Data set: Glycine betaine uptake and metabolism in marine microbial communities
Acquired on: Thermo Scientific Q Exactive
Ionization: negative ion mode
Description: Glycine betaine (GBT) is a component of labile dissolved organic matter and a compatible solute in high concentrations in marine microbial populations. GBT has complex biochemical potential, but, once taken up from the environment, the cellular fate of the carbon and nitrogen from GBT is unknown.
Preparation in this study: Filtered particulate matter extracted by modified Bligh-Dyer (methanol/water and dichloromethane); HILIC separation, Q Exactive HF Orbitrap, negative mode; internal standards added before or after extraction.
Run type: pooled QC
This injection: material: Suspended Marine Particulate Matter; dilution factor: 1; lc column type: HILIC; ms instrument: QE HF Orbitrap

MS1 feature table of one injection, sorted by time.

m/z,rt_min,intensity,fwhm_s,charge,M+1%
60.9830,9.67,1.3e6,3,-,-
60.8692,9.70,1.3e6,2,-,-
60.9831,9.71,1.3e6,3,-,-
61.1146,9.71,1.4e6,2,-,-
60.8696,9.72,1.3e6,1,-,-
83.0239,9.72,1.2e6,1,-,-
107.0352,9.72,1.0e6,3,-,-
109.0396,9.72,7.7e5,2,-,-
61.0358,9.72,5.1e5,3,-,-
61.1154,9.72,5.0e5,2,-,-
145.0510,9.72,4.8e5,3,-,-
91.0290,9.72,4.7e5,4,-,-
166.0535,9.73,6.9e5,69,-,-
60.9670,9.74,2.0e6,2,-,-
61.0167,9.75,2.8e6,2,-,-
60.9830,9.75,1.3e6,2,-,-
61.0167,9.76,2.0e6,1,-,-
283.2644,9.78,4.8e5,83,-,-
61.0010,9.78,1.3e6,3,-,-
61.0168,9.79,2.4e6,2,-,-
60.9832,9.79,1.3e6,3,-,-
129.0183,9.79,7.1e5,13,-,-
61.0174,9.79,9.8e5,1,-,-
107.0351,9.79,5.7e5,2,-,-
60.9830,9.81,1.2e6,2,-,-
107.0352,9.82,1.7e6,1,-,-
132.0557,9.82,1.3e6,1,-,-
91.0290,9.82,8.0e5,1,-,-
105.0447,9.82,5.4e5,3,-,-
115.0753,9.82,5.2e5,78,-,-
61.0005,9.82,1.3e6,6,-,-
60.9666,9.84,3.0e6,4,-,-
60.8695,9.85,1.1e6,4,-,-
61.0172,9.86,2.4e6,1,-,-
61.0008,9.86,1.3e6,3,-,-
107.0352,9.87,1.5e6,1,-,-
132.0557,9.87,9.7e5,1,-,-
121.0508,9.87,7.1e5,2,-,-
80.9156,9.87,5.4e5,2,-,-
83.0239,9.87,1.4e6,1,-,-
109.0396,9.87,1.4e6,1,-,-
91.0290,9.87,6.7e5,1,-,-
82.0398,9.87,5.3e5,2,-,-
92.0242,9.87,5.2e5,2,-,-
136.0506,9.87,5.1e5,2,-,-
60.9829,9.88,1.4e6,2,-,-
60.9474,9.88,5.9e5,8,-,-
253.0930,9.89,1.4e6,10,1,11
60.8694,9.89,1.1e6,2,-,-
71.0126,9.89,8.9e5,12,-,-
171.0668,9.90,4.9e5,1,-,-
60.9820,9.90,8.5e5,1,-,-
60.9831,9.90,1.4e6,1,-,-
145.0510,9.90,6.4e5,3,-,-
61.0165,9.91,2.1e6,2,-,-
107.0352,9.91,1.3e6,2,-,-
61.0168,9.92,2.9e6,1,-,-
60.9827,9.92,9.7e5,2,-,-
60.9675,9.92,9.6e5,1,-,-
60.8696,9.92,9.1e5,2,-,-
61.1146,9.93,1.2e6,5,-,-
60.8690,9.93,1.2e6,1,-,-
60.9673,9.94,1.5e6,2,-,-
61.0006,9.94,1.3e6,5,-,-
132.0557,9.95,1.2e6,2,-,-
91.0290,9.95,7.6e5,2,-,-
120.0556,9.95,7.1e5,2,-,-
118.0400,9.95,5.5e5,2,-,-
171.0669,9.95,5.1e5,2,-,-
159.0666,9.95,4.9e5,2,-,-
163.0617,9.95,4.9e5,2,-,-
61.0167,9.95,2.3e6,2,-,-
107.0352,9.95,1.5e6,2,-,-
83.0239,9.95,1.1e6,1,-,-
109.0396,9.95,1.0e6,1,-,-
60.9831,9.95,8.2e5,4,-,-
145.0510,9.95,6.4e5,2,-,-
61.0175,9.99,8.5e5,2,-,-
124.0063,9.99,1.2e6,2,-,-
245.0432,10.02,1.9e6,9,-,-
106.0399,10.03,2.3e6,1,-,-
132.0557,10.03,7.3e5,3,-,-
60.9673,10.04,1.4e6,1,-,-
60.9832,10.04,1.2e6,4,-,-
61.0167,10.04,2.4e6,3,-,-
107.0352,10.05,9.8e5,3,-,-
61.1146,10.06,1.4e6,2,-,-
60.8695,10.06,1.4e6,2,-,-
61.0007,10.06,1.3e6,4,-,-
60.9831,10.07,1.3e6,4,-,-
134.8639,10.08,4.6e5,1,-,-
106.0399,10.10,1.5e6,2,-,-
60.9825,10.10,9.1e5,2,-,-
61.0003,10.11,1.4e6,5,-,-
60.9830,10.13,1.3e6,2,-,-
61.0165,10.13,2.7e6,1,-,-
107.0352,10.14,1.6e6,1,-,-
61.0174,10.14,1.4e6,3,-,-
132.0557,10.14,9.9e5,1,-,-
145.0510,10.14,6.8e5,1,-,-
130.0401,10.14,5.6e5,3,-,-
148.0507,10.14,5.1e5,1,-,-
121.0509,10.14,4.8e5,3,-,-
105.0447,10.14,4.7e5,1,-,-
60.9833,10.15,1.3e6,8,-,-
60.8695,10.15,1.2e6,4,-,-
61.0168,10.17,2.3e6,2,-,-
60.9830,10.17,1.3e6,6,-,-
60.9672,10.18,1.6e6,7,-,-
109.0396,10.20,1.7e6,1,-,-
83.0239,10.20,1.7e6,2,-,-
91.0290,10.20,9.4e5,1,-,-
145.0511,10.20,8.3e5,2,-,-
65.0134,10.20,6.7e5,4,-,-
136.0506,10.20,6.6e5,3,-,-
163.0618,10.20,5.9e5,2,-,-
92.0242,10.20,5.8e5,2,-,-
68.0130,10.20,5.6e5,3,-,-
82.0286,10.20,5.3e5,3,-,-
123.0554,10.20,5.2e5,2,-,-
66.0085,10.20,4.9e5,3,-,-
61.1146,10.21,1.4e6,1,-,-
61.0009,10.22,1.2e6,1,-,-
61.0167,10.23,2.9e6,3,-,-
128.0315,10.23,1.6e6,9,-,-
61.0173,10.24,1.3e6,1,-,-
61.1146,10.29,1.1e6,2,-,-
132.0557,10.29,1.1e6,1,-,-
60.8695,10.29,1.1e6,2,-,-
120.0556,10.29,5.3e5,1,-,-
105.0447,10.29,4.8e5,1,-,-
61.0009,10.30,1.3e6,2,-,-
60.9830,10.31,1.4e6,3,-,-
60.9674,10.31,1.4e6,1,-,-
107.0352,10.31,1.6e6,2,-,-
83.0239,10.31,1.2e6,1,-,-
109.0396,10.31,1.1e6,2,-,-
91.0290,10.31,8.3e5,1,-,-
145.0510,10.31,6.5e5,1,-,-
65.0133,10.31,5.8e5,1,-,-
82.0398,10.31,5.5e5,1,-,-
92.0242,10.31,5.2e5,1,-,-
60.9821,10.32,1.1e6,1,-,-
60.9665,10.32,2.8e6,3,-,-
61.0174,10.33,1.1e6,1,-,-
61.0166,10.38,2.0e6,2,-,-
60.9674,10.39,9.2e5,1,-,-
61.0172,10.39,1.7e6,1,-,-
60.9666,10.40,2.4e6,3,-,-
61.0004,10.40,1.5e6,21,-,-
109.0396,10.42,9.3e5,1,-,-
107.0352,10.42,1.8e6,1,-,-
132.0557,10.42,1.1e6,1,-,-
91.0290,10.42,6.7e5,1,-,-
145.0510,10.42,6.1e5,2,-,-
131.0353,10.42,6.0e5,1,-,-
118.0400,10.42,5.7e5,1,-,-
130.0400,10.42,5.6e5,1,-,-
105.0446,10.42,5.3e5,1,-,-
134.0350,10.42,5.2e5,1,-,-
120.0556,10.42,4.8e5,2,-,-
61.1145,10.43,1.5e6,1,-,-
60.8695,10.43,1.4e6,2,-,-
181.0712,10.45,9.1e5,10,-,-
60.9831,10.46,1.3e6,7,-,-
61.1146,10.46,1.2e6,2,-,-
60.8695,10.46,1.2e6,2,-,-
61.0005,10.48,1.4e6,13,-,-
60.9667,10.48,1.8e6,2,-,-
253.0930,10.48,1.7e6,12,1,12
61.0175,10.48,7.0e5,1,-,-
61.1153,10.48,5.2e5,2,-,-
98.9657,10.49,1.3e6,1,-,-
107.0352,10.49,1.2e6,1,-,-
80.9156,10.49,6.6e5,2,-,-
83.0239,10.50,9.1e5,2,-,-
60.9826,10.51,1.0e6,2,-,-
60.9673,10.51,6.5e5,4,-,-
61.0016,10.52,8.4e5,2,-,-
60.9666,10.53,2.7e6,2,-,-
61.0167,10.53,2.2e6,2,-,-
60.9830,10.53,1.2e6,6,-,-
132.0557,10.53,6.6e5,1,-,-
132.0557,10.57,5.1e5,2,-,-
107.0352,10.58,1.2e6,1,-,-
83.0239,10.58,9.9e5,3,-,-
60.9834,10.59,1.3e6,2,-,-
107.0352,10.60,2.7e6,1,-,-
132.0557,10.60,1.7e6,1,-,-
91.0290,10.60,1.1e6,1,-,-
109.0396,10.60,1.1e6,1,-,-
145.0509,10.60,9.5e5,1,-,-
105.0446,10.60,7.6e5,1,-,-
171.0667,10.60,6.4e5,1,-,-
121.0508,10.60,5.9e5,1,-,-
159.0661,10.60,5.1e5,1,-,-
60.8691,10.62,1.1e6,1,-,-
60.9672,10.62,2.2e6,2,-,-
61.1147,10.62,1.3e6,2,-,-
60.8695,10.63,1.3e6,3,-,-
107.0352,10.63,6.0e5,1,-,-
60.9831,10.64,1.4e6,4,-,-
132.0558,10.64,5.9e5,1,-,-
106.0399,10.66,2.0e6,1,-,-
60.9830,10.67,1.4e6,6,-,-
337.9063,10.67,8.0e5,73,-,-
61.0014,10.69,1.3e6,2,-,-
95.9790,10.69,7.5e5,23,-,-
61.0175,10.70,1.2e6,2,-,-
154.9465,10.70,1.1e6,13,-,-
121.0284,10.71,2.8e6,1,-,-
76.9688,10.71,1.4e6,25,-,-
132.8668,10.72,7.0e5,1,-,-
346.8720,10.72,5.3e5,1,-,-
134.8640,10.72,4.7e5,1,-,-
121.0284,10.72,2.5e6,5,-,-
172.9572,10.72,2.9e6,14,-,-
96.9763,10.73,5.7e5,4,-,-
107.0352,10.74,1.2e6,1,-,-
132.0557,10.74,8.3e5,2,-,-
145.0511,10.74,5.9e5,1,-,-
60.8691,10.74,7.5e5,1,-,-
60.9672,10.75,1.5e6,1,-,-
116.9274,10.76,4.8e5,38,-,-
235.9535,10.76,4.8e5,15,-,-
61.1146,10.77,1.3e6,1,-,-
60.8694,10.77,1.2e6,1,-,-
60.9831,10.79,1.4e6,5,-,-
61.0174,10.79,1.8e6,2,-,-
61.0005,10.80,1.5e6,16,-,-
107.0352,10.81,1.9e6,1,-,-
60.8695,10.81,1.4e6,2,-,-
61.1145,10.81,1.4e6,2,-,-
132.0557,10.81,1.2e6,1,-,-
145.0510,10.81,6.7e5,3,-,-
130.0400,10.81,5.3e5,1,-,-
121.0508,10.81,5.3e5,2,-,-
171.0668,10.81,4.6e5,1,-,-
60.9832,10.81,1.2e6,3,-,-
60.9667,10.83,2.0e6,2,-,-
61.0011,10.83,1.2e6,1,-,-
132.0557,10.83,1.8e6,1,-,-
120.0556,10.83,7.3e5,3,-,-
131.0353,10.83,6.6e5,2,-,-
118.0400,10.83,6.2e5,3,-,-
105.0447,10.83,6.1e5,3,-,-
130.0400,10.83,6.1e5,3,-,-
171.0668,10.83,5.6e5,2,-,-
134.0350,10.83,5.4e5,3,-,-
121.0509,10.83,5.4e5,3,-,-
157.0512,10.83,5.2e5,3,-,-
186.0779,10.83,5.0e5,2,-,-
83.0239,10.85,2.9e6,1,-,-
107.0352,10.85,2.5e6,3,-,-
109.0396,10.85,2.0e6,1,-,-
145.0510,10.85,1.3e6,3,-,-
91.0290,10.85,1.1e6,1,-,-
92.0242,10.85,7.7e5,2,-,-
65.0133,10.85,7.7e5,2,-,-
148.0507,10.85,7.1e5,2,-,-
82.0286,10.85,6.7e5,2,-,-
163.0617,10.85,6.2e5,2,-,-
136.0506,10.85,5.8e5,3,-,-
82.0398,10.85,5.6e5,1,-,-
107.0239,10.85,5.1e5,2,-,-
60.8692,10.86,8.9e5,2,-,-
61.0001,10.88,1.2e6,5,-,-
83.0239,10.89,3.0e6,1,-,-
132.0557,10.89,1.9e6,2,-,-
65.0133,10.89,1.5e6,2,-,-
91.0290,10.89,1.4e6,1,-,-
68.0130,10.89,1.2e6,1,-,-
82.0398,10.89,9.4e5,1,-,-
134.0350,10.89,7.4e5,3,-,-
123.0553,10.89,7.1e5,2,-,-
82.0286,10.89,7.0e5,2,-,-
186.0780,10.89,6.4e5,3,-,-
171.0668,10.89,6.1e5,2,-,-
175.0614,10.89,5.8e5,2,-,-
81.0446,10.89,5.6e5,2,-,-
60.9672,10.90,2.8e6,2,-,-
60.8695,10.92,1.2e6,3,-,-
267.0723,10.92,1.4e6,10,1,14
107.0352,10.94,1.6e6,2,-,-
61.0164,10.94,1.6e6,1,-,-
171.0668,10.94,5.6e5,2,-,-
118.0400,10.94,5.0e5,2,-,-
145.0510,10.94,6.8e5,1,-,-
61.0170,10.96,1.9e6,1,-,-
60.9833,10.96,1.4e6,11,-,-
60.9674,10.96,9.5e5,2,-,-
60.9666,10.97,2.8e6,2,-,-
107.0352,10.98,1.3e6,1,-,-
60.9669,11.00,1.8e6,1,-,-
60.9835,11.00,1.1e6,2,-,-
60.9823,11.00,9.7e5,1,-,-
107.0352,11.01,1.6e6,1,-,-
83.0239,11.01,1.5e6,1,-,-
109.0396,11.01,1.3e6,1,-,-
132.0557,11.01,8.7e5,1,-,-
91.0290,11.01,7.3e5,1,-,-
61.0166,11.01,2.1e6,6,-,-
61.0014,11.02,9.8e5,1,-,-
60.9666,11.03,2.6e6,3,-,-
60.9830,11.04,1.4e6,1,-,-
107.0352,11.05,2.1e6,2,-,-
83.0239,11.05,1.6e6,4,-,-
109.0396,11.05,1.3e6,4,-,-
91.0290,11.05,9.6e5,1,-,-
145.0510,11.05,8.8e5,2,-,-
65.0133,11.05,6.4e5,2,-,-
136.0506,11.05,5.8e5,2,-,-
92.0242,11.05,5.7e5,2,-,-
61.0170,11.05,2.5e6,1,-,-
61.0005,11.07,1.4e6,16,-,-
132.0557,11.07,9.6e5,3,-,-
60.9825,11.08,1.1e6,1,-,-
60.9669,11.08,1.9e6,3,-,-
155.0584,11.08,7.7e5,16,-,-
68.0130,11.09,5.3e5,3,-,-
82.0286,11.09,5.1e5,2,-,-
109.0396,11.11,9.0e5,2,-,-
60.9829,11.12,1.3e6,4,-,-
107.0352,11.13,1.3e6,1,-,-
132.0557,11.13,8.2e5,1,-,-
60.9832,11.14,1.4e6,3,-,-
60.8695,11.14,1.2e6,3,-,-
61.0024,11.14,6.0e5,2,-,-
61.0167,11.15,2.6e6,2,-,-
60.9666,11.16,2.9e6,2,-,-
61.0174,11.16,1.3e6,1,-,-
91.0290,11.17,6.0e5,2,-,-
118.0400,11.17,4.9e5,3,-,-
120.0556,11.17,4.6e5,2,-,-
60.8695,11.18,9.5e5,2,-,-
132.0557,11.19,1.1e6,2,-,-
145.0508,11.19,6.3e5,3,-,-
60.9668,11.19,2.3e6,1,-,-
60.9832,11.20,1.3e6,5,-,-
61.0005,11.21,1.4e6,21,-,-
61.0175,11.21,1.1e6,2,-,-
60.9828,11.23,1.0e6,2,-,-
132.0557,11.23,1.0e6,3,-,-
60.8691,11.23,9.8e5,2,-,-
82.0399,11.23,5.1e5,1,-,-
61.0167,11.26,2.9e6,3,-,-
107.0352,11.26,2.1e6,1,-,-
83.0239,11.26,1.5e6,1,-,-
109.0396,11.26,1.5e6,1,-,-
145.0506,11.26,9.0e5,1,-,-
91.0290,11.26,7.0e5,1,-,-
60.8694,11.26,6.7e5,3,-,-
92.0242,11.26,5.6e5,1,-,-
148.0507,11.26,4.6e5,1,-,-
136.0506,11.26,4.6e5,2,-,-
60.9830,11.28,1.3e6,3,-,-
60.8695,11.28,1.1e6,1,-,-
60.9666,11.30,3.0e6,1,-,-
96.9686,11.31,5.2e5,68,-,-
61.0169,11.31,2.9e6,1,-,-
60.9668,11.31,2.7e6,1,-,-
61.0007,11.31,1.2e6,2,-,-
60.9829,11.33,1.4e6,1,-,-
61.1146,11.33,1.3e6,2,-,-
60.8694,11.33,1.3e6,2,-,-
60.9827,11.33,8.9e5,1,-,-
107.0352,11.34,1.1e6,2,-,-
60.9829,11.35,1.4e6,4,-,-
60.9671,11.35,1.7e6,3,-,-
61.0163,11.36,1.6e6,1,-,-
60.9474,11.39,6.6e5,3,-,-
61.0358,11.39,5.0e5,5,-,-
132.0557,11.40,9.0e5,1,-,-
60.9667,11.44,2.9e6,1,-,-
61.0167,11.44,2.3e6,4,-,-
60.9831,11.44,1.4e6,4,-,-
60.8695,11.45,1.2e6,3,-,-
61.1147,11.45,1.2e6,5,-,-
107.0352,11.46,1.8e6,1,-,-
132.0557,11.46,1.4e6,1,-,-
109.0396,11.46,9.2e5,1,-,-
91.0290,11.46,7.0e5,1,-,-
120.0557,11.46,6.7e5,1,-,-
145.0510,11.46,6.4e5,1,-,-
105.0447,11.46,5.6e5,1,-,-
131.0347,11.46,5.1e5,1,-,-
60.9830,11.47,1.3e6,2,-,-
60.9672,11.48,1.4e6,2,-,-
83.0239,11.50,8.9e5,4,-,-
60.0079,11.51,3.0e6,2,-,-
107.0352,11.51,1.8e6,1,-,-
132.0557,11.51,1.3e6,1,-,-
131.0347,11.51,7.6e5,1,-,-
91.0290,11.51,7.4e5,1,-,-
145.0510,11.51,6.6e5,2,-,-
171.0668,11.51,6.1e5,1,-,-
105.0446,11.51,4.9e5,2,-,-
60.9673,11.54,1.1e6,2,-,-
109.0396,11.54,6.2e5,1,-,-
107.0352,11.54,1.1e6,1,-,-
